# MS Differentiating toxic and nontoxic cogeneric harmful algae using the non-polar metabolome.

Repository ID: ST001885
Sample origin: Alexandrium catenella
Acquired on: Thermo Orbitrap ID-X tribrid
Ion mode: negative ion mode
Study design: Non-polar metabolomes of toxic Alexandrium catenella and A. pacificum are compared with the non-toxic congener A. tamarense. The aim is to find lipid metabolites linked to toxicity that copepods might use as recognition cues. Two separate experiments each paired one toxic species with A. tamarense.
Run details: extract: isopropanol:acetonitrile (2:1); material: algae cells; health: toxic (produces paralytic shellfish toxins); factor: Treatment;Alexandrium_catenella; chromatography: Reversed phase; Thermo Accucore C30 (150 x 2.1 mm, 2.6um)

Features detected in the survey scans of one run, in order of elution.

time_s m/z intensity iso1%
385 1143.571 1.4e5 98
385 1100.555 1.4e5 -
385 1002.475 1.3e5 -
385 1207.584 1.2e5 41
385 1913.225 1.1e5 84
385 1020.788 1.1e5 -
385 1111.497 1.1e5 -
385 1175.578 9.7e4 -
385 1021.803 9.3e4 -
385 401.005 8.7e4 -
385 1028.561 5.1e5 69
385 1114.815 3.6e5 86
385 1175.745 2.1e5 40
385 1085.536 2.0e5 70
385 1161.561 1.4e5 65
385 1801.229 1.3e5 -
385 351.008 9.6e4 -
385 1265.671 8.7e4 86
386 833.652 5.1e5 49
386 1019.650 2.0e5 -
386 815.626 1.8e5 80
386 993.636 1.2e5 -
386 1953.150 1.1e5 -
386 1055.560 1.1e5 -
386 1550.018 3.0e5 71
386 1827.243 2.3e5 50
386 1141.686 1.2e5 -
387 173.435 2.4e5 -
387 724.503 1.9e5 -
387 1099.551 1.2e5 -
388 1361.963 3.3e5 115
388 1056.563 1.2e5 -
388 656.515 3.7e5 -
388 719.532 3.5e5 50
388 1236.021 3.0e5 74
388 1455.913 2.4e5 121
388 1025.712 2.2e5 66
388 1115.703 1.2e5 107
388 473.005 1.2e5 -
388 159.975 1.2e5 -
388 673.526 1.1e5 -
388 1151.539 1.1e5 -
388 1142.689 9.0e4 -
388 1100.730 9.0e4 -
389 927.469 3.9e5 67
389 975.682 3.7e5 52
389 1606.095 3.1e5 129
389 1041.581 2.9e5 73
389 543.504 2.4e5 33
389 719.583 2.1e5 53
389 947.663 1.6e5 74
389 1166.795 1.3e5 66
389 1605.098 1.2e5 -
389 911.684 1.1e5 -
389 1043.720 1.1e5 -
389 967.689 5.2e5 57
389 1288.036 3.3e5 87
389 750.519 2.1e5 -
389 629.491 1.7e5 -
389 745.599 1.6e5 -
389 1261.040 1.6e5 -
389 709.562 1.5e5 -
389 423.007 1.5e5 -
389 667.509 1.2e5 -
390 248.961 3.2e5 -
390 939.694 2.7e5 61
390 1037.730 1.7e5 -
390 1234.044 1.5e5 -
390 621.518 1.4e5 -
390 942.676 1.3e5 -
390 403.001 9.4e4 -
390 973.679 4.4e5 70
390 1062.065 3.9e5 55
390 723.578 3.4e5 63
390 943.689 2.2e5 72
390 705.677 2.1e5 51
390 993.705 1.4e5 73
390 1049.694 1.3e5 -
390 1015.690 1.3e5 -
390 893.673 1.2e5 -
390 710.566 1.2e5 -
390 983.684 1.2e5 -
390 593.082 1.1e5 -
390 1260.060 1.0e5 -
390 1001.694 9.8e4 -
390 241.011 9.4e4 -
390 747.578 9.2e4 -
390 1009.700 9.1e4 -
390 244.986 9.0e4 -
390 565.011 8.7e4 -
391 955.544 4.4e5 65
391 665.536 4.3e5 49
391 1359.933 2.6e5 86
391 1149.729 2.5e5 85
391 765.568 2.4e5 58
391 1011.715 2.4e5 78
391 809.575 2.2e5 59
391 1289.056 2.0e5 -
391 775.646 2.0e5 -
391 960.687 1.9e5 -
391 825.641 1.8e5 69
391 937.699 1.8e5 61
391 959.684 1.6e5 -
391 776.649 1.6e5 -
391 174.956 1.6e5 -
391 1041.705 1.6e5 79
391 949.678 1.5e5 82
391 913.678 1.3e5 57
391 1315.055 1.2e5 -
391 1069.757 1.2e5 66
391 332.998 1.1e5 -
391 875.677 1.1e5 -
391 439.416 9.1e4 -
391 693.037 9.1e4 -
391 333.018 8.8e4 -
391 385.010 8.7e4 -
391 985.699 4.0e5 63
391 969.704 3.4e5 84
391 963.715 3.3e5 57
391 791.583 2.8e5 64
391 1084.729 2.7e5 80
391 715.573 2.1e5 -
391 1085.644 2.0e5 76
391 1027.710 1.8e5 -
391 941.673 1.8e5 -
391 1029.725 1.5e5 84
391 843.620 1.5e5 -
391 609.557 1.4e5 -
391 1038.734 1.4e5 -
391 523.474 1.3e5 -
391 773.594 1.3e5 -
391 1427.168 1.2e5 -
391 1073.731 1.1e5 -
391 583.038 1.1e5 -
391 226.995 1.1e5 -
391 276.992 1.1e5 -
391 749.594 1.1e5 -
391 1019.719 1.0e5 67
391 581.526 1.0e5 -
391 440.998 1.0e5 -
391 1045.721 9.9e4 91
391 949.735 8.9e4 -
391 769.584 8.9e4 -
391 789.615 8.9e4 -
392 1331.847 5.6e5 84
392 1099.713 5.6e5 73
392 675.666 4.5e5 52
392 293.176 4.1e5 20
392 907.602 2.8e5 72
392 835.590 1.8e5 71
392 777.531 1.7e5 -
392 341.004 1.6e5 -
392 1031.608 1.5e5 -
392 1095.772 1.3e5 -
392 995.741 1.2e5 70
392 433.012 1.1e5 -
392 495.479 8.8e4 -
392 1006.712 8.6e4 -
393 719.532 3.1e5 -
393 345.104 2.6e5 -
393 960.641 2.2e5 -
393 738.597 1.8e5 -
393 1020.608 1.4e5 -
393 405.071 1.2e5 -
393 1069.613 9.5e4 -
393 449.023 8.9e4 -
393 1395.348 5.5e5 134
393 925.693 2.1e5 44
393 876.380 1.6e5 -
393 1268.809 1.3e5 -
393 1017.501 1.3e5 89
393 369.035 9.9e4 -
393 605.562 9.1e4 -
393 1005.741 9.0e4 85
394 1165.719 1.8e5 90
394 777.625 1.4e5 -
394 1336.766 1.2e5 85
394 533.043 1.0e5 -
394 373.010 1.9e5 -
394 273.017 9.0e4 -
395 1359.879 1.8e5 70
395 291.008 1.6e5 -
395 1180.811 1.2e5 56
395 681.615 1.2e5 -
395 1140.831 8.9e4 66
395 944.676 2.7e5 59
395 1864.412 2.4e5 142
395 1090.680 1.4e5 -
395 308.998 1.3e5 -
395 561.036 9.6e4 -
396 259.002 1.4e5 -
396 1097.789 1.4e5 -
396 358.994 1.2e5 -
396 1071.715 5.1e5 60
396 997.699 4.4e5 57
396 204.989 1.1e5 -
397 337.029 9.6e4 -
397 726.626 9.4e4 -
398 1123.747 5.1e5 61
398 763.610 3.8e5 42
